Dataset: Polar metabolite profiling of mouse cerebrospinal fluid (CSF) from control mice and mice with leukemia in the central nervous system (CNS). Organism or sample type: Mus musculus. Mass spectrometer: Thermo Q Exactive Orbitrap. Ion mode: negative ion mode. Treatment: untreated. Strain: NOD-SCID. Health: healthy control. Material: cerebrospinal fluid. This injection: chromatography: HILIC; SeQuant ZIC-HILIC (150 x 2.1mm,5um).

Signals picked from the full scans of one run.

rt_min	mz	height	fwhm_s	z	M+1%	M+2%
1.92	333.172	7.1e5	14	-	-	-
1.92	305.176	7.1e5	13	-	-	-
1.92	395.019	6.5e5	5	-	-	-
1.92	354.102	6.4e5	8	-	-	-
1.92	628.366	6.0e5	8	-	-	-
1.92	325.678	5.4e5	8	-	-	-
1.92	301.181	5.1e5	8	-	-	-
1.92	303.197	4.9e5	8	-	-	-
1.92	305.213	4.7e5	11	-	-	-
1.92	193.090	4.7e5	6	-	-	-
1.94	352.982	1.4e6	13	-	-	-
1.94	309.207	1.3e6	11	-	-	-
1.94	413.197	5.8e5	16	-	-	-
1.94	351.182	5.5e5	15	-	-	-
1.94	239.165	5.1e5	4	-	-	-
1.94	619.076	4.9e5	7	-	-	-
1.95	456.974	3.3e6	9	1	15	40
1.95	315.229	2.4e6	8	-	-	-
1.95	185.155	1.9e6	13	-	-	-
1.95	321.208	1.4e6	15	-	-	-
1.95	551.956	1.2e6	13	1	31	-
1.95	213.150	1.2e6	11	-	-	-
1.95	332.184	1.1e6	13	-	-	-
1.95	583.932	1.1e6	11	-	-	-
1.95	273.478	1.0e6	7	-	-	-
1.95	627.363	9.6e5	14	-	-	-
1.95	709.405	8.5e5	11	-	-	-
1.95	394.026	8.4e5	9	-	-	-
1.95	337.202	8.2e5	19	-	-	-
1.95	310.171	7.2e5	8	-	-	-
1.95	225.150	6.5e5	16	-	-	-
1.95	665.378	5.9e5	15	-	-	-
1.95	339.076	5.5e5	6	-	-	-
1.95	315.161	4.7e5	13	-	-	-
1.95	413.229	4.6e5	5	-	-	-
1.97	349.978	2.0e6	11	-	-	-
1.97	539.308	1.9e6	12	-	-	-
1.97	639.901	1.7e6	13	1	32	-
1.97	347.189	1.3e6	15	-	-	-
1.97	311.223	8.7e5	13	-	-	-
1.97	323.187	7.7e5	19	-	-	-
1.97	288.158	5.4e5	7	-	-	-
1.97	495.281	2.2e6	11	-	-	-
1.97	451.256	1.9e6	8	-	-	-
1.97	187.134	1.7e6	13	-	-	-
1.97	296.037	1.6e6	7	-	-	-
1.97	272.096	1.5e6	8	-	-	-
1.97	230.997	1.2e6	7	-	-	-
1.97	209.095	1.1e6	10	-	-	-
1.97	303.163	1.0e6	10	-	-	-
1.97	253.145	9.2e5	13	-	-	-
1.97	153.092	7.7e5	14	-	-	-
1.97	332.975	7.7e5	10	-	-	-
1.97	525.292	7.2e5	9	-	-	-
1.97	183.139	6.7e5	14	-	-	-
1.97	584.339	6.6e5	11	-	-	-
1.97	316.233	5.7e5	5	-	-	-
1.97	321.171	5.5e5	17	-	-	-
1.97	695.390	5.1e5	14	-	-	-
1.97	249.150	4.8e5	10	-	-	-
1.97	362.195	4.8e5	8	-	-	-
1.97	605.059	4.8e5	8	-	-	-
2.00	165.041	4.6e6	11	-	-	-
2.00	407.230	1.8e6	8	-	-	-
2.00	376.974	1.5e6	11	-	-	-
2.00	454.987	1.4e6	8	-	-	-
2.00	332.984	1.3e6	8	-	-	-
2.00	325.176	9.2e5	11	-	-	-
2.00	335.224	8.5e5	15	-	-	-
2.00	211.134	8.3e5	13	-	-	-
2.00	283.155	8.1e5	10	-	-	-
2.00	318.169	7.6e5	7	-	-	-
2.00	307.192	7.2e5	21	-	-	-
2.00	651.363	6.8e5	10	-	-	-
2.00	515.992	6.3e5	12	-	-	-
2.00	317.176	6.2e5	10	-	-	-
2.00	335.187	6.1e5	19	-	-	-
2.00	496.285	5.6e5	11	-	-	-
2.00	166.041	4.9e5	8	-	-	-
2.00	299.187	4.9e5	10	-	-	-
2.00	607.335	4.8e5	9	-	-	-
2.00	281.176	4.8e5	11	-	-	-
2.00	452.259	4.6e5	8	-	-	-
2.02	401.266	2.5e6	11	1	22	-
2.02	340.182	4.6e5	11	-	-	-
2.03	354.963	3.0e6	11	1	17	42
2.03	173.118	2.2e6	16	-	-	-
2.03	591.945	1.5e6	8	1	24	-
2.03	363.203	1.3e6	7	1	22	37
2.03	202.109	1.2e6	10	-	-	-
2.03	199.134	1.2e6	17	-	-	-
2.03	181.054	1.1e6	11	-	-	-
2.03	443.172	1.0e6	9	1	24	-
2.03	250.064	9.2e5	13	-	-	-
2.03	333.208	8.8e5	13	1	26	-
2.03	345.229	7.9e5	16	-	-	-
2.03	191.108	7.0e5	6	-	-	-
2.03	481.266	6.9e5	10	-	-	-
2.03	223.134	6.8e5	11	-	-	-
2.03	315.197	6.4e5	14	-	-	-
2.03	255.233	6.2e5	13	-	-	-
2.03	244.029	5.8e5	12	-	-	-
2.03	449.049	5.7e5	13	-	-	-
2.03	255.160	5.6e5	19	-	-	-
2.03	203.129	5.3e5	13	-	-	-
2.03	223.065	4.9e5	6	-	-	-
2.03	563.309	4.8e5	10	-	-	-
2.03	672.992	4.6e5	5	-	-	-
2.05	329.234	2.7e6	10	1	21	-
2.05	575.950	9.4e5	8	1	29	-
2.05	144.111	2.0e6	8	-	-	-
2.05	343.213	1.5e6	17	-	-	-
2.05	167.038	1.2e6	13	-	-	-
2.05	212.012	1.2e6	8	-	-	-
2.05	125.097	9.0e5	14	-	-	-
2.05	283.192	6.1e5	19	-	-	-
2.05	279.045	6.0e5	7	-	-	-
2.05	163.113	5.3e5	94	-	-	-
2.08	337.133	3.1e6	7	1	17	-
2.08	199.098	2.2e6	11	-	-	-
2.08	682.016	1.8e6	5	1	32	-
2.08	141.092	1.5e6	10	-	-	-
2.08	344.027	1.1e6	7	-	-	-
2.08	319.177	1.0e6	7	-	-	-
2.08	244.094	9.4e5	6	-	-	-
2.08	189.092	8.7e5	10	-	-	-
2.08	285.171	8.3e5	14	-	-	-
2.08	221.082	7.4e5	11	-	-	-
2.08	413.241	7.2e5	8	-	-	-
2.08	217.108	6.7e5	13	-	-	-
2.08	389.129	6.1e5	5	-	-	-
2.08	205.087	5.9e5	14	-	-	-
2.08	243.160	5.8e5	18	-	-	-
2.08	169.124	5.8e5	13	-	-	-
2.08	393.214	5.1e5	6	-	-	-
2.08	240.161	4.8e5	7	-	-	-
2.11	184.020	5.8e6	8	-	-	-
2.11	168.984	5.3e6	8	-	-	-
2.11	138.020	4.5e6	27	-	-	-
2.11	342.285	3.2e6	11	-	-	-
2.11	185.987	2.7e6	8	-	-	-
2.11	208.044	2.2e6	8	-	-	-
2.11	185.118	1.7e6	13	-	-	-
2.11	185.028	1.6e6	18	-	-	-
2.11	209.046	1.5e6	8	-	-	-
2.11	302.061	1.5e6	8	1	15	-
2.11	177.092	1.4e6	11	-	-	-
2.11	369.214	7.4e5	8	-	-	-
2.11	154.981	5.7e5	6	-	-	-
2.11	517.024	5.4e5	5	1	39	-
2.11	199.994	5.4e5	8	-	-	-
2.11	211.025	4.7e5	14	-	-	-
2.11	255.045	4.6e5	4	-	-	-
2.12	346.051	2.9e6	8	1	18	-
2.12	517.990	1.4e6	16	-	-	-
2.12	373.235	7.1e5	6	-	-	-
2.12	253.039	7.1e5	5	-	-	-
2.12	272.063	5.8e5	8	-	-	-
2.13	187.098	3.4e6	8	-	-	-
2.13	197.996	1.6e6	8	-	-	-
2.13	169.087	1.1e6	19	-	-	-
2.13	275.136	1.1e6	6	-	-	-
2.13	197.118	7.3e5	17	-	-	-
2.13	275.150	7.0e5	6	-	-	-
2.13	519.986	6.5e5	16	1	20	-
2.13	168.103	5.5e5	8	-	-	-
2.13	329.198	5.4e5	10	-	-	-
2.13	363.945	4.9e5	8	-	-	-
2.13	233.076	4.6e5	13	-	-	-
2.15	312.055	1.8e6	6	1	20	-
2.15	486.246	5.4e5	5	-	-	-
2.15	355.177	4.8e5	10	-	-	-
2.16	195.030	4.9e6	11	1	9	-
2.16	145.087	4.4e6	8	-	-	-
2.16	462.978	3.9e6	8	1	15	13
2.16	304.113	3.6e6	5	1	12	-
2.16	157.087	3.4e6	35	-	-	-
2.16	175.098	3.4e6	6	-	-	-
2.16	364.000	2.8e6	12	1	11	12
2.16	299.041	2.8e6	11	-	-	-
2.16	159.103	2.3e6	11	-	-	-
2.16	154.051	2.1e6	8	-	-	-
2.16	183.103	1.8e6	13	-	-	-
2.16	325.203	1.6e6	4	1	13	-
2.16	345.204	1.6e6	5	-	-	-
2.16	243.124	1.4e6	5	-	-	-
2.16	237.125	1.4e6	8	-	-	-
2.16	228.161	1.4e6	4	-	-	-
2.16	189.113	1.3e6	11	-	-	-
2.16	130.096	1.3e6	6	-	-	-
2.16	315.182	1.1e6	5	-	-	-
2.16	215.129	1.0e6	8	-	-	-
2.16	231.124	9.9e5	4	-	-	-
2.16	227.129	9.7e5	14	-	-	-
2.16	127.077	9.5e5	5	-	-	-
2.16	163.077	9.1e5	11	-	-	-
2.16	246.039	9.0e5	5	-	-	-
2.16	697.217	9.0e5	6	1	42	-
2.16	213.114	8.7e5	11	-	-	-
2.16	301.166	8.7e5	6	-	-	-
2.16	191.072	8.6e5	6	-	-	-
2.16	155.108	8.2e5	17	-	-	-
2.16	225.114	7.6e5	12	-	-	-
2.16	180.030	7.6e5	13	-	-	-
2.16	88.004	7.5e5	107	-	-	-
2.16	359.209	7.4e5	8	-	-	-
2.16	257.140	7.4e5	6	-	-	-
2.16	481.998	7.2e5	7	-	-	-
2.16	311.187	7.1e5	5	-	-	-
2.16	271.155	6.9e5	5	-	-	-
2.16	179.035	6.8e5	10	-	-	-
2.16	561.971	6.6e5	14	1	22	-
2.16	281.161	6.5e5	6	-	-	-
2.16	197.082	6.5e5	16	-	-	-
2.16	431.230	6.5e5	5	-	-	-
2.16	261.135	6.4e5	6	-	-	-
2.16	185.082	6.3e5	37	-	-	-
2.16	351.218	6.2e5	15	-	-	-
2.16	357.193	6.1e5	13	-	-	-
2.16	438.992	6.0e5	10	-	-	-
2.16	287.150	5.9e5	5	-	-	-
2.16	229.108	5.8e5	17	-	-	-
2.16	211.098	5.7e5	11	-	-	-
2.16	241.108	5.6e5	13	-	-	-
2.16	341.198	5.6e5	17	-	-	-
2.16	300.182	5.5e5	3	-	-	-
2.16	173.082	5.4e5	14	-	-	-
2.16	199.073	5.4e5	6	-	-	-
2.16	325.166	5.3e5	16	-	-	-
2.16	312.996	5.2e5	9	-	-	-
2.16	259.119	5.1e5	8	-	-	-
2.16	224.039	4.9e5	10	-	-	-
2.16	271.119	4.9e5	8	-	-	-
2.16	257.176	4.9e5	5	-	-	-
2.16	513.995	4.9e5	5	-	-	-
2.16	203.093	4.9e5	8	-	-	-
2.16	327.182	4.8e5	18	-	-	-
2.16	423.062	4.7e5	7	-	-	-
2.16	440.216	4.7e5	5	-	-	-
2.16	345.193	4.6e5	6	-	-	-
2.16	227.093	4.6e5	14	-	-	-
2.18	646.989	2.3e6	6	1	31	14
2.18	309.102	1.2e6	5	-	-	-
2.18	257.982	7.7e5	3	-	-	-
2.18	394.119	7.3e5	7	1	11	32
2.19	153.023	4.7e6	5	-	-	-
2.19	661.058	1.8e6	6	1	33	-
2.19	241.145	1.1e6	17	-	-	-
2.19	288.146	6.1e5	6	-	-	-
2.19	215.093	5.4e5	16	-	-	-
2.19	237.134	5.2e5	8	-	-	-
2.19	523.278	5.1e5	6	-	-	-
2.19	421.018	4.6e5	31	-	-	-
2.21	209.009	8.9e5	22	-	-	-
2.21	170.028	5.0e5	11	-	-	-
2.24	197.009	1.8e6	13	-	-	-
2.29	331.973	4.7e6	18	-	-	-
2.29	475.112	3.3e6	26	-	-	-
2.29	208.025	1.1e6	14	-	-	-
2.29	136.054	8.8e5	30	-	-	-
2.29	570.034	8.6e5	14	-	-	-
2.29	333.969	6.2e5	16	1	6	-
2.32	476.115	8.3e5	21	-	-	-
2.32	135.051	7.5e5	11	-	-	-
2.32	555.964	7.3e5	18	-	-	-
2.32	332.977	5.9e5	19	-	-	-
2.36	334.051	5.6e5	23	-	-	-
2.37	129.056	3.4e6	27	-	-	-
2.37	126.996	9.0e5	18	-	-	-
2.37	135.051	7.8e5	11	-	-	-
2.37	285.026	5.0e5	15	-	-	-
2.40	155.986	5.0e6	16	-	-	-
2.40	157.983	1.5e6	16	-	-	-
2.40	199.976	1.4e6	18	-	-	-
2.40	236.049	8.7e5	15	-	-	-
2.40	238.064	8.3e5	16	-	-	-
2.40	140.035	7.1e5	26	-	-	-
2.40	133.087	6.4e5	11	-	-	-
2.40	497.093	6.2e5	26	-	-	-
2.40	169.014	5.7e5	30	-	-	-
2.40	257.030	4.8e5	16	-	-	-
2.40	125.988	4.7e5	14	-	-	-
2.40	201.973	4.6e5	19	-	-	-
2.42	238.055	1.3e6	32	-	-	-
2.42	193.025	1.1e6	16	-	-	-
2.42	145.077	5.4e5	32	-	-	-
2.42	179.002	5.4e5	8	-	-	-
2.45	213.964	1.0e6	13	-	-	-
2.45	178.984	7.5e5	10	-	-	-
2.45	198.861	6.8e5	11	-	-	-
2.48	196.864	9.8e5	8	-	-	-
2.48	152.035	9.3e5	22	-	-	-
2.48	259.034	6.9e5	28	-	-	-
2.48	179.056	6.3e5	48	-	-	-
2.48	168.013	4.7e5	32	-	-	-
2.51	369.047	3.7e6	19	1	16	-
2.51	107.062	3.5e6	32	-	-	-
2.51	133.041	1.8e6	27	-	-	-
2.51	166.070	1.2e6	29	-	-	-
2.51	167.046	1.1e6	19	-	-	-
2.51	199.007	1.0e6	16	-	-	-
2.51	119.062	9.2e5	14	-	-	-
2.51	122.025	8.6e5	83	-	-	-
2.51	123.010	6.7e5	14	-	-	-
2.51	163.051	6.2e5	18	-	-	-
2.51	88.988	6.1e5	85	-	-	-
2.51	112.040	6.0e5	29	-	-	-
2.51	466.105	5.9e5	18	1	24	-
2.51	108.046	5.8e5	35	-	-	-
2.51	180.869	5.4e5	11	-	-	-
2.51	242.115	5.4e5	22	-	-	-
2.51	105.046	5.1e5	34	-	-	-
2.51	393.050	5.1e5	26	-	-	-
2.51	287.041	4.7e5	12	-	-	-
2.53	178.984	9.4e5	14	-	-	-
2.53	137.025	8.5e5	18	-	-	-
2.53	149.000	6.0e5	10	-	-	-
2.53	106.017	4.7e5	19	-	-	-
2.56	151.040	4.9e6	11	1	8	-
2.56	462.045	1.6e6	28	-	-	-
2.56	136.017	1.2e6	13	-	-	-
2.56	135.062	7.5e5	18	-	-	-
2.56	135.051	7.2e5	13	-	-	-
2.56	483.024	4.7e5	24	-	-	-
2.59	515.982	2.1e6	36	-	-	-
2.59	329.052	7.3e5	21	-	-	-
2.59	172.025	6.5e5	14	-	-	-
2.59	180.034	5.7e5	10	-	-	-
2.61	91.022	3.3e6	8	-	-	-
2.61	317.052	1.8e6	20	-	-	-
2.61	85.030	8.4e5	73	-	-	-
2.64	171.078	7.2e5	16	-	-	-
2.64	123.010	6.4e5	6	-	-	-
2.64	516.985	5.8e5	28	-	-	-
2.69	381.982	1.6e6	14	-	-	-
2.69	225.041	1.4e6	14	-	-	-
2.69	477.008	6.8e5	26	-	-	-
2.69	355.031	5.8e5	21	1	8	-
2.72	178.984	1.1e6	18	-	-	-
2.72	131.071	1.0e6	34	-	-	-
2.72	123.010	9.1e5	8	-	-	-
2.72	249.023	6.5e5	9	-	-	-
2.72	148.988	6.4e5	13	-	-	-
2.72	126.056	5.9e5	35	-	-	-
2.74	129.019	3.7e6	27	-	-	-
2.74	353.052	2.2e6	19	1	15	1
2.74	426.955	5.7e5	14	-	-	-
2.74	279.015	5.6e5	18	1	6	-
2.80	148.041	7.9e5	14	-	-	-
2.80	149.000	5.9e5	13	-	-	-
2.80	240.052	5.1e5	31	-	-	-
2.82	154.999	1.8e6	11	-	-	-
2.82	197.009	1.7e6	19	-	-	-
2.82	295.010	1.1e6	16	1	19	-
2.82	98.025	8.5e5	22	-	-	-
2.82	508.013	5.3e5	18	-	-	-
2.85	413.943	3.0e6	19	-	-	-
2.85	195.004	2.8e6	85	-	-	-
2.85	210.041	7.3e5	19	-	-	-
2.85	171.005	6.2e5	14	-	-	-
2.85	139.007	6.1e5	22	-	-	-
2.85	195.030	5.7e5	34	-	-	-
2.87	284.024	7.6e5	19	-	-	-
2.88	448.966	5.6e6	56	1	19	-
2.88	161.990	4.7e6	78	-	-	-
2.88	171.999	2.9e6	16	-	-	-
2.88	364.062	1.6e6	35	-	-	-
2.88	261.937	1.6e6	14	-	-	-
2.88	122.995	1.5e6	78	-	-	-
2.88	80.965	1.4e6	127	-	-	-
2.88	178.985	1.3e6	19	-	-	-
2.88	549.951	8.5e5	19	-	-	-
2.88	224.986	5.8e5	35	-	-	-
2.88	239.020	5.4e5	10	-	-	-
2.88	223.036	5.3e5	16	-	-	-
2.88	192.999	4.6e5	13	-	-	-
2.90	122.003	2.1e6	53	-	-	-
2.90	101.061	1.3e6	27	-	-	-
2.90	126.012	7.7e5	14	-	-	-
2.90	155.035	7.4e5	30	-	-	-
2.90	316.152	5.0e5	20	-	-	-
2.93	224.978	3.1e6	59	-	-	-
2.93	468.954	1.3e6	26	1	20	5
2.93	170.009	8.4e5	11	-	-	-
2.93	149.000	6.3e5	16	-	-	-
2.93	165.056	5.9e5	16	-	-	-
2.93	148.023	5.5e5	75	-	-	-
2.93	174.997	5.1e5	67	-	-	-
2.93	447.004	4.7e5	37	-	-	-
2.95	265.036	7.3e5	19	-	-	-
2.96	115.040	4.1e6	21	-	-	-
2.96	136.994	2.1e6	80	-	-	-
2.96	302.986	2.1e6	8	-	-	-
2.96	310.003	2.0e6	13	-	-	-
2.96	188.986	1.8e6	10	-	-	-
2.96	179.992	1.0e6	78	-	-	-
2.96	120.009	9.7e5	75	-	-	-
2.96	483.036	8.3e5	16	-	-	-
2.96	183.030	8.0e5	51	-	-	-
2.96	121.983	7.6e5	78	-	-	-
